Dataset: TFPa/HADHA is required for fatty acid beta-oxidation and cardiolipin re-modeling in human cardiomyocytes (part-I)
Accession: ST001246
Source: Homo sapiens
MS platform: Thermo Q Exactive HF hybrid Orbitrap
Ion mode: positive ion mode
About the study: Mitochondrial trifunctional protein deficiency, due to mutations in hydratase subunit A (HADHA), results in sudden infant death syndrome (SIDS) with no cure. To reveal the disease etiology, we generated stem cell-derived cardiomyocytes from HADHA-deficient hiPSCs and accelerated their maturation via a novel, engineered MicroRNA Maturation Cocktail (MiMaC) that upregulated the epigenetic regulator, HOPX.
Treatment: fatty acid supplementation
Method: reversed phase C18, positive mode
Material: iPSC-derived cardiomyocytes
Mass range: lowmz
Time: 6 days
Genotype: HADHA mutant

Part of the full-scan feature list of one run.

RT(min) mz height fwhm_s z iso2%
5.33 756.5515 4.0e6 4 1 -
5.33 187.6321 3.9e6 3 - -
5.33 183.8948 3.7e6 4 - -
5.33 882.6059 3.2e6 3 1 -
5.33 729.1269 2.4e6 2 - -
5.33 187.6375 2.4e6 3 - -
5.35 776.5576 1.3e7 6 1 18
5.37 760.6495 1.5e7 5 1 -
5.37 700.5278 5.2e6 5 1 -
5.38 761.5055 9.3e6 6 - -
5.38 762.6708 2.7e6 4 - -
5.38 786.8530 2.5e6 3 - -
5.39 786.8896 2.5e6 3 - -
5.40 184.0733 6.2e6 5 - -
5.40 760.5852 3.7e9 5 1 12
5.40 190.1427 3.9e7 5 2 -
5.40 190.1483 2.6e7 5 2 -
5.40 190.3932 1.8e7 5 - -
5.40 190.3988 1.1e7 5 - -
5.40 782.5656 7.1e6 6 1 -
5.40 124.9998 2.3e6 3 - -
5.43 790.5584 8.1e7 5 1 14
5.43 768.5787 1.1e7 4 1 -
5.43 754.8523 3.2e6 4 - -
5.43 766.3814 2.9e6 4 - -
5.43 798.6005 2.6e6 5 1 -
5.43 579.5342 1.6e7 4 1 9
5.45 810.6000 2.2e8 4 1 15
5.45 742.5380 8.2e6 4 1 14
5.45 202.6463 2.3e6 4 - -
5.47 786.6006 8.4e8 5 1 14
5.47 196.6523 5.6e6 5 2 -
5.47 196.9030 2.6e6 5 - -
5.47 196.6465 8.8e6 5 2 -
5.47 196.8972 4.1e6 5 - -
5.48 836.6156 3.2e7 4 1 14
5.48 149.0233 9.9e6 5 - -
5.49 733.6216 5.5e6 4 1 10
5.49 738.5428 4.4e6 4 1 14
5.49 809.5851 3.4e6 8 - -
5.51 768.5527 3.3e7 4 1 14
5.51 149.0232 1.4e7 2 - -
5.51 538.5189 1.1e7 4 1 8
5.51 748.5847 8.2e6 4 1 10
5.51 794.5677 6.5e6 4 1 21
5.51 770.6041 5.5e6 8 1 -
5.51 520.5083 3.4e6 4 1 -
5.51 692.5216 2.5e6 4 - -
5.53 490.4250 1.8e7 4 1 6
5.53 768.5896 1.8e7 4 1 -
5.53 473.3985 3.2e6 4 1 5
5.54 808.5823 6.9e6 8 - -
5.55 726.5429 8.4e6 8 1 10
5.55 163.1327 2.8e6 9 - -
5.57 718.5380 4.2e7 4 1 11
5.57 816.5744 3.2e6 13 1 -
5.57 745.6215 2.2e6 5 - -
5.57 149.0233 1.8e7 5 - -
5.57 141.0003 3.0e6 30 1 -
5.59 794.6049 1.5e7 9 - -
5.59 738.5432 4.1e6 5 1 22
5.60 820.6206 4.0e6 5 1 -
5.61 718.5738 6.0e7 4 1 -
5.61 795.6084 8.0e6 9 - -
5.63 768.5534 1.8e8 4 1 13
5.63 744.5541 6.9e7 4 1 12
5.63 748.5845 7.8e6 4 1 13
5.63 794.5681 1.4e7 4 1 14
5.63 862.6315 3.6e6 5 - -
5.66 149.0233 1.9e7 10 - -
5.67 744.5898 1.1e8 4 1 -
5.67 822.6361 3.3e6 5 1 15
5.67 766.5719 2.5e6 3 1 -
5.68 796.6196 1.6e7 7 1 13
5.69 720.5901 7.8e7 4 1 11
5.71 834.5980 2.5e6 6 1 -
5.71 812.6162 1.4e8 5 1 15
5.71 537.5352 5.0e7 4 1 7
5.71 794.6056 2.8e7 4 1 -
5.71 774.6001 2.3e7 5 1 12
5.71 624.6398 1.0e7 4 1 9
5.71 776.5581 5.0e6 4 1 -
5.71 638.6556 4.1e6 4 1 9
5.71 582.5933 2.6e6 4 1 6
5.73 820.6209 3.3e6 4 - -
5.75 752.5583 5.0e7 6 1 13
5.75 770.6052 3.6e7 6 1 -
5.75 726.5432 2.6e7 4 1 12
5.75 746.6058 2.0e8 5 1 12
5.75 842.5902 1.6e7 4 1 16
5.75 800.6156 2.4e6 6 1 15
5.76 853.3773 4.4e6 3 1 19
5.76 768.5877 3.5e6 5 1 -
5.78 778.5739 7.9e6 5 1 -
5.79 149.0233 2.0e7 3 - -
5.80 838.6317 2.9e7 5 1 15
5.80 796.6211 2.0e7 5 1 13
5.80 676.5276 4.2e6 4 1 11
5.85 552.5349 2.2e7 4 1 6
5.85 574.5167 4.2e6 4 1 7
5.85 663.4535 3.1e7 3 1 11
5.85 149.0233 2.6e7 3 - -
5.85 772.6206 2.1e7 5 1 11
5.85 750.5582 1.8e7 4 1 -
5.85 680.4802 1.4e7 3 1 11
5.85 764.5737 8.6e6 4 1 15
5.85 534.5241 7.4e6 4 1 -
5.85 708.5119 6.9e6 3 1 12
5.85 724.5252 4.7e6 3 1 -
5.85 324.2167 3.9e6 9 1 -
5.85 822.6369 3.8e6 4 1 20
5.86 163.1327 3.6e6 24 - -
5.87 702.5433 7.9e7 4 1 11
5.87 550.6284 2.6e6 4 1 -
5.89 812.6161 1.4e8 4 1 14
5.89 770.5690 1.5e7 6 1 13
5.89 774.5397 2.5e6 6 - -
5.90 759.6372 9.7e7 4 1 12
5.90 149.0233 1.8e7 2 - -
5.91 752.5589 1.4e8 4 1 13
5.91 785.6526 1.9e7 5 1 14
5.93 778.5740 2.5e7 4 1 13
5.94 728.5588 3.2e7 5 1 11
5.94 765.6095 4.5e6 4 - -
5.94 149.0233 1.7e7 4 - -
5.96 762.6004 2.0e8 4 1 12
5.96 551.5506 2.9e6 4 1 -
5.96 784.5831 4.8e6 3 1 -
6.00 811.6680 2.2e7 5 1 15
6.00 796.6207 1.2e7 5 1 -
6.03 788.6165 8.9e8 5 1 14
6.03 810.5975 2.1e7 5 1 -
6.03 197.1505 9.4e6 5 2 -
6.03 197.1564 5.9e6 5 2 -
6.03 197.4011 4.6e6 5 - -
6.03 818.5917 3.6e6 6 - -
6.03 197.4070 2.8e6 5 - -
6.03 799.6023 2.7e6 4 2 -
6.06 814.6315 8.8e7 3 1 15
6.06 551.5507 8.3e6 3 1 6
6.06 826.6317 2.3e6 3 1 -
6.06 770.5694 8.9e7 4 1 12
6.06 149.0233 1.9e7 4 - -
6.06 796.5840 1.3e7 3 1 15
6.06 822.6367 6.9e6 3 1 -
6.11 792.5513 3.9e6 5 1 13
6.11 798.6365 1.8e7 4 1 15
6.11 634.5403 6.1e6 3 1 10
6.13 149.0233 2.3e7 6 - -
6.13 720.5538 1.2e7 5 1 10
6.16 588.5324 4.9e6 4 1 9
6.17 566.5506 1.8e7 4 1 8
6.17 824.6520 4.0e6 5 1 14
6.18 548.5399 5.4e6 4 1 8
6.19 796.6212 6.8e6 4 1 -
6.19 660.5560 4.0e6 4 1 -
6.21 768.5512 3.3e6 7 1 -
6.21 746.5699 7.2e7 4 1 11
6.21 754.5742 4.6e7 4 1 12
6.21 840.6475 7.5e6 7 1 16
6.22 149.0233 2.4e7 5 - -
6.22 799.6698 7.7e6 4 1 13
6.22 772.5848 6.0e6 4 1 -
6.24 831.6949 7.3e6 4 1 15
6.25 610.5404 6.5e6 3 1 9
6.25 746.6052 5.6e6 4 1 -
6.27 798.6370 3.2e6 6 - -
6.27 615.4958 2.8e6 4 1 11
6.33 772.6213 7.2e6 7 1 -
6.33 636.5562 2.4e6 5 1 -
6.35 770.6033 2.3e6 4 1 -
6.36 748.6214 2.2e7 4 1 12
6.37 840.6478 2.1e7 3 1 15
6.37 754.5743 1.6e7 5 1 -
6.37 780.5902 1.3e7 4 1 14
6.37 776.5564 3.1e6 5 - -
6.37 802.5720 2.5e6 5 1 16
6.40 565.5666 1.0e8 5 1 8
6.40 653.6747 1.2e7 5 1 3
6.40 774.6364 4.1e6 7 1 13
6.41 149.0233 2.0e7 3 - -
6.41 666.6871 1.1e7 5 1 13
6.42 652.6714 2.5e7 5 - -
6.42 610.6248 1.1e7 5 1 8
6.42 587.5484 9.2e6 4 1 9
6.45 149.0233 2.6e7 2 - -
6.46 301.1409 6.0e6 6 1 2
6.47 324.2168 4.7e6 26 - -
6.47 704.5589 3.7e6 5 1 8
6.49 149.0233 2.3e7 3 - -
6.52 835.6659 1.3e7 7 1 14
6.53 730.5744 1.6e7 5 - -
6.55 813.6845 2.4e8 4 1 15
6.55 731.5778 6.7e6 5 1 -
6.55 203.4174 2.6e6 4 2 -
6.55 798.6006 1.3e7 4 1 14
6.56 787.6688 8.2e7 5 1 14
6.58 163.1328 3.4e6 46 - -
6.60 790.6318 3.1e6 4 1 16
6.61 816.6477 9.3e6 4 1 14
